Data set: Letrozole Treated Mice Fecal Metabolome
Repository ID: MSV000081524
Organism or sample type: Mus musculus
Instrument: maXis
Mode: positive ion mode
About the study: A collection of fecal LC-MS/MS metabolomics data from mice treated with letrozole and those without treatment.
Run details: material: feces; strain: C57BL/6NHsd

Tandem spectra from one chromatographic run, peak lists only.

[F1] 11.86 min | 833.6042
[117.0857, 100]; [233.1692, 76]; [157.1207, 60]; [115.0702, 52]; [175.1299, 34]; [177.1127, 28]; [430.9090, 24]; [99.0771, 21]; [291.2174, 21]; [327.2013, 18]; [447.3292, 17]; [606.3954, 17]; [216.9192, 16]; [662.4683, 15]; [273.1947, 15]; [460.2988, 14]; [224.1332, 14]; [337.0987, 14]; [195.1057, 13]; [203.7840, 13]; [681.4293, 13]; [407.3004, 13]

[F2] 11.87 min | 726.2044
[175.1289, 100]; [233.1728, 96]; [117.0872, 95]; [157.1199, 49]; [563.3777, 34]; [186.1181, 33]; [291.2163, 31]; [115.0728, 30]; [695.4490, 22]; [359.2174, 21]; [99.0761, 21]; [621.4114, 20]; [723.4823, 19]; [447.2922, 19]; [665.4349, 19]; [651.4335, 18]; [216.9213, 17]; [467.3126, 16]; [234.1715, 16]; [389.2518, 16]; [118.0903, 16]; [475.3047, 16]

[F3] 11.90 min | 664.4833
[233.1737, 100]; [447.2903, 84]; [175.1281, 81]; [389.2512, 73]; [505.3328, 73]; [117.0864, 65]; [621.4174, 54]; [563.3727, 51]; [186.1217, 41]; [157.1191, 39]; [438.2865, 35]; [215.1429, 30]; [115.0700, 29]; [331.2145, 28]; [273.1855, 27]; [291.2149, 25]; [622.4177, 24]; [409.7644, 23]; [448.2988, 22]; [564.3799, 21]; [409.2625, 21]; [467.3074, 21]

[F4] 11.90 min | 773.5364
[117.0873, 100]; [175.1289, 74]; [226.9474, 57]; [233.1703, 52]; [157.1194, 50]; [362.9251, 33]; [331.2034, 28]; [621.4258, 28]; [421.2415, 28]; [679.4698, 27]; [505.3310, 26]; [115.0699, 26]; [447.2854, 24]; [291.2236, 24]; [454.2854, 24]; [769.5062, 24]; [541.3406, 24]; [99.0744, 23]; [737.5155, 22]; [537.3226, 22]; [177.1071, 21]; [173.0965, 20]

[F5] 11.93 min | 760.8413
[760.8419, 100]; [445.2298, 79]; [175.1311, 53]; [115.0713, 52]; [157.1160, 49]; [389.2480, 47]; [176.1358, 47]; [758.8643, 44]; [679.4667, 41]; [233.1726, 39]; [667.4070, 36]; [177.1158, 35]; [117.0855, 33]; [99.0759, 32]; [432.2641, 32]; [461.7961, 31]; [409.2610, 30]; [435.2640, 29]; [151.0795, 28]; [737.5060, 28]; [519.8269, 28]; [563.3842, 28]

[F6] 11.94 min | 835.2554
[233.1713, 100]; [117.0866, 80]; [175.1301, 78]; [157.1167, 45]; [159.1354, 27]; [491.3205, 25]; [835.2550, 22]; [215.1564, 22]; [389.2587, 20]; [115.0694, 19]; [197.1118, 17]; [206.1476, 17]; [297.1928, 17]; [133.0836, 16]; [679.4572, 16]; [87.0380, 15]; [328.7547, 15]; [179.1131, 15]; [186.1186, 14]; [255.1492, 14]; [291.2142, 14]; [455.3326, 14]

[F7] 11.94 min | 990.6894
[987.7062, 100]; [988.2077, 67]; [990.6981, 58]; [987.2097, 32]; [233.1707, 29]; [175.1284, 25]; [796.5469, 23]; [117.0871, 21]; [795.5486, 21]; [911.6211, 18]; [215.1403, 18]; [988.7193, 17]; [853.5685, 16]; [737.4946, 16]; [389.2710, 15]; [477.3307, 15]; [273.1895, 14]; [735.4950, 12]; [621.4240, 12]; [563.3853, 11]; [505.3203, 10]; [157.1144, 10]

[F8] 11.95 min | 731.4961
[731.4937, 100]; [175.1289, 71]; [233.1726, 49]; [117.0877, 46]; [157.1185, 37]; [505.3281, 36]; [504.3303, 35]; [563.3776, 32]; [621.4145, 31]; [419.2618, 29]; [679.4543, 29]; [115.0698, 26]; [267.1747, 26]; [593.3843, 25]; [215.1411, 24]; [249.1651, 24]; [482.8051, 24]; [723.4873, 23]; [87.0392, 23]; [447.2902, 22]; [449.3210, 21]; [637.4169, 21]

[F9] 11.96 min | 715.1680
[175.1299, 100]; [117.0871, 60]; [679.4542, 53]; [157.1183, 45]; [115.0706, 40]; [233.1701, 39]; [215.1429, 30]; [621.4269, 29]; [342.2176, 26]; [477.3059, 25]; [389.2445, 24]; [291.2178, 23]; [651.4299, 23]; [563.3831, 23]; [263.1840, 22]; [395.2604, 22]; [419.2599, 22]; [545.3638, 21]; [186.1175, 21]; [226.9500, 20]; [468.3195, 19]; [177.1057, 18]

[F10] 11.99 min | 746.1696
[746.1724, 100]; [233.1697, 62]; [226.9490, 50]; [175.1302, 47]; [117.0855, 46]; [447.3076, 38]; [468.2971, 38]; [391.2210, 28]; [679.4697, 26]; [365.1326, 25]; [623.4053, 25]; [739.4858, 25]; [621.4188, 24]; [744.5148, 24]; [744.1857, 23]; [115.0696, 22]; [186.1227, 20]; [467.8087, 20]; [505.3453, 20]; [467.3028, 20]; [680.4625, 19]; [157.1186, 19]

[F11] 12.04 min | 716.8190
[716.8208, 100]; [157.1177, 44]; [447.2937, 37]; [233.1736, 35]; [709.4657, 34]; [419.2592, 32]; [511.3364, 28]; [117.0883, 28]; [175.1301, 24]; [115.0715, 22]; [621.4115, 21]; [505.3326, 21]; [679.4576, 20]; [482.8110, 20]; [680.4623, 18]; [366.2242, 18]; [389.2510, 18]; [563.3688, 17]; [540.3566, 17]; [477.3048, 17]; [215.1590, 16]; [226.9446, 16]

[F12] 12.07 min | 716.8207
[716.8231, 100]; [447.2914, 36]; [117.0872, 28]; [233.1696, 28]; [505.3290, 26]; [709.4755, 26]; [679.4600, 25]; [115.0692, 24]; [389.2469, 23]; [175.1267, 21]; [477.3021, 20]; [395.2509, 20]; [482.3086, 20]; [157.1174, 18]; [205.1371, 17]; [621.4119, 17]; [651.4257, 16]; [244.1635, 15]; [402.2646, 15]; [424.7680, 15]; [453.7881, 14]; [215.1445, 13]

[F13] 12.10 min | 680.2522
[365.1332, 100]; [337.1029, 56]; [366.1363, 24]; [338.1055, 10]; [367.1369, 3]

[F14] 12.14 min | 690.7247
[175.1290, 100]; [226.9517, 68]; [314.2791, 62]; [117.0850, 54]; [687.4694, 47]; [231.1507, 46]; [157.1200, 43]; [291.2176, 41]; [313.2730, 37]; [667.7837, 34]; [687.1299, 34]; [233.1689, 33]; [668.4686, 33]; [491.3225, 30]; [505.3395, 29]; [564.3700, 27]; [177.1080, 27]; [491.2810, 27]; [437.2289, 26]; [218.9218, 26]; [604.4055, 25]; [255.1522, 25]

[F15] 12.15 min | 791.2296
[175.1296, 100]; [233.1709, 85]; [117.0864, 56]; [157.1185, 38]; [115.0708, 35]; [215.1623, 29]; [197.1121, 29]; [99.0754, 25]; [291.2167, 23]; [186.1206, 21]; [791.2274, 21]; [159.1346, 16]; [349.2580, 15]; [737.5062, 14]; [133.0798, 13]; [475.3093, 13]; [433.2696, 13]; [135.0993, 13]; [341.2217, 12]; [449.2711, 12]; [239.1410, 12]; [463.2790, 12]

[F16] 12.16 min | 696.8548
[233.1725, 100]; [117.0864, 57]; [157.1199, 54]; [175.1269, 48]; [291.2130, 44]; [693.5549, 37]; [433.2766, 30]; [115.0748, 25]; [226.9442, 23]; [99.0775, 22]; [666.4504, 22]; [665.4503, 22]; [215.1452, 22]; [491.3157, 22]; [607.4121, 22]; [505.3303, 19]; [447.2892, 19]; [563.3795, 18]; [381.1150, 17]; [411.2905, 17]; [179.1149, 16]; [161.1113, 16]

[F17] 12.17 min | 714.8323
[117.0862, 100]; [175.1304, 71]; [157.1183, 68]; [233.1711, 55]; [679.4545, 48]; [389.2517, 45]; [215.1413, 37]; [477.2965, 36]; [651.4216, 34]; [115.0730, 31]; [172.1021, 29]; [505.3333, 27]; [563.3748, 27]; [273.1836, 26]; [709.4637, 25]; [291.2142, 24]; [419.2618, 22]; [593.3896, 22]; [99.0754, 22]; [447.2906, 20]; [665.4475, 20]; [433.2735, 19]

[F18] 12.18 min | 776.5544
[175.1300, 100]; [157.1189, 78]; [117.0857, 56]; [226.9465, 36]; [233.1714, 33]; [291.2116, 31]; [197.1138, 28]; [115.0699, 24]; [774.5500, 24]; [563.3746, 23]; [159.1336, 23]; [776.5486, 23]; [176.1336, 22]; [135.0998, 20]; [251.1834, 19]; [263.1833, 19]; [337.0972, 18]; [166.1231, 17]; [349.2533, 17]; [195.1482, 17]; [507.3171, 17]; [621.4170, 17]

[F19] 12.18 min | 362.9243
[105.0292, 100]; [163.0692, 39]; [164.0736, 9]; [148.0913, 7]; [90.9704, 7]; [158.9596, 7]; [182.9588, 6]; [278.1169, 6]; [198.0852, 5]; [243.0914, 5]; [106.0296, 5]; [298.0465, 5]; [193.9962, 4]; [191.1432, 4]; [91.9723, 4]; [361.1724, 4]

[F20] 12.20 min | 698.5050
[175.1308, 100]; [157.1203, 81]; [117.0864, 74]; [233.1734, 71]; [115.0716, 67]; [491.3156, 49]; [226.9474, 49]; [186.1193, 46]; [447.2878, 46]; [433.2713, 45]; [389.2538, 41]; [563.3759, 39]; [621.4075, 36]; [467.3067, 34]; [505.3359, 34]; [460.2998, 31]; [679.4533, 31]; [665.4358, 31]; [375.2397, 28]; [547.3549, 26]; [489.3178, 26]; [291.2235, 26]

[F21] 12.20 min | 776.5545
[117.0877, 100]; [233.1725, 66]; [175.1282, 62]; [291.2132, 53]; [115.0706, 44]; [99.0789, 35]; [157.1166, 33]; [226.9460, 32]; [133.0826, 26]; [176.1330, 24]; [177.1059, 22]; [409.2691, 22]; [215.1628, 21]; [405.2445, 21]; [273.1860, 20]; [447.3065, 20]; [302.2108, 19]; [563.3631, 19]; [180.1033, 17]; [349.2503, 17]; [580.3931, 17]; [223.1449, 16]

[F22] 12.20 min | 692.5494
[692.5491, 100]; [216.9200, 21]; [226.9473, 11]; [409.2596, 8]; [389.2573, 8]; [447.2852, 7]; [377.2537, 7]; [667.4502, 7]; [607.3979, 7]; [117.0849, 7]; [461.2963, 6]; [402.7494, 6]; [667.7685, 6]; [166.0907, 6]; [353.2675, 6]; [361.6941, 6]; [577.3856, 5]; [439.2723, 5]; [608.3826, 5]; [552.3557, 5]; [233.1809, 5]; [350.7096, 5]

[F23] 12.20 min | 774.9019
[175.1303, 100]; [117.0863, 94]; [233.1708, 69]; [115.0711, 41]; [157.1216, 32]; [186.1202, 30]; [447.2892, 26]; [435.2534, 25]; [273.1901, 25]; [407.2969, 23]; [118.0898, 20]; [695.4400, 20]; [493.2970, 20]; [338.1057, 19]; [133.0798, 19]; [99.0786, 19]; [427.2923, 19]; [409.2583, 18]; [679.4611, 18]; [433.2737, 18]; [405.2474, 18]; [424.2670, 17]

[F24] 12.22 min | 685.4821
[117.0860, 100]; [313.2708, 85]; [175.1300, 60]; [447.2907, 58]; [679.4582, 51]; [233.1705, 51]; [505.3320, 44]; [115.0696, 42]; [563.3772, 42]; [621.4125, 36]; [389.2504, 35]; [157.1178, 34]; [291.2168, 31]; [216.9211, 30]; [314.2746, 30]; [467.3049, 27]; [273.1833, 25]; [234.1765, 21]; [564.3720, 21]; [244.1564, 19]; [467.8105, 16]; [448.2989, 16]

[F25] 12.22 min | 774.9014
[175.1305, 100]; [233.1719, 82]; [117.0876, 74]; [226.9492, 38]; [157.1229, 29]; [291.2114, 27]; [215.1640, 25]; [445.2715, 21]; [99.0743, 21]; [723.4799, 20]; [447.2899, 19]; [679.4669, 19]; [521.3192, 18]; [179.1107, 17]; [403.2410, 16]; [559.3832, 16]; [375.2399, 15]; [709.4631, 15]; [215.1419, 15]; [427.2831, 14]; [133.0812, 14]; [166.1252, 14]

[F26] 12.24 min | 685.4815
[117.0862, 100]; [447.2893, 88]; [233.1726, 55]; [175.1280, 52]; [621.4175, 52]; [563.3684, 51]; [291.2142, 50]; [505.3323, 48]; [331.2046, 38]; [389.2471, 33]; [157.1155, 32]; [313.2744, 32]; [371.2378, 32]; [679.4565, 31]; [496.3316, 31]; [244.1642, 28]; [467.8101, 27]; [438.2939, 26]; [186.1220, 25]; [467.3072, 24]; [273.1836, 24]; [367.1401, 24]

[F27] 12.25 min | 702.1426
[702.1503, 100]; [226.9476, 72]; [117.0859, 67]; [233.1703, 63]; [430.9167, 53]; [447.2939, 51]; [433.2768, 49]; [362.9223, 48]; [157.1176, 46]; [563.3752, 44]; [665.4369, 43]; [291.2169, 41]; [505.3364, 40]; [549.3568, 38]; [115.0717, 36]; [175.1314, 32]; [215.1382, 32]; [375.2297, 28]; [389.2509, 28]; [679.4618, 28]; [489.8239, 27]; [547.8594, 25]

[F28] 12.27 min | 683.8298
[366.1388, 100]; [365.1321, 67]; [233.1710, 51]; [338.1069, 49]; [337.1044, 48]; [117.0871, 48]; [175.1287, 46]; [505.3312, 40]; [563.3768, 35]; [389.2492, 34]; [447.2942, 34]; [679.4611, 33]; [621.4231, 26]; [367.1394, 26]; [409.2653, 21]; [99.0750, 20]; [186.1185, 19]; [157.1185, 19]; [291.2136, 19]; [622.4208, 18]; [448.3009, 18]; [339.1151, 16]

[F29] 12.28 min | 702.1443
[117.0871, 100]; [233.1740, 84]; [702.1410, 80]; [175.1303, 74]; [389.2471, 67]; [505.3330, 62]; [362.9242, 58]; [665.4375, 51]; [430.9122, 46]; [226.9494, 44]; [666.4507, 36]; [447.2943, 32]; [621.4158, 30]; [491.3193, 28]; [607.4048, 28]; [186.1241, 27]; [375.2332, 23]; [273.1821, 23]; [402.2581, 22]; [433.2698, 22]; [431.7865, 22]; [431.2944, 22]

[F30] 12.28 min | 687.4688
[687.4708, 100]; [175.1303, 62]; [186.1194, 51]; [563.3776, 45]; [447.2866, 44]; [233.1724, 44]; [679.4567, 43]; [438.2831, 42]; [505.3260, 41]; [117.0865, 36]; [215.1441, 32]; [157.1181, 30]; [487.3154, 28]; [448.2886, 28]; [467.3017, 27]; [273.1819, 24]; [389.2482, 20]; [331.2114, 20]; [115.0695, 20]; [351.2254, 19]; [291.2072, 19]; [438.7863, 18]
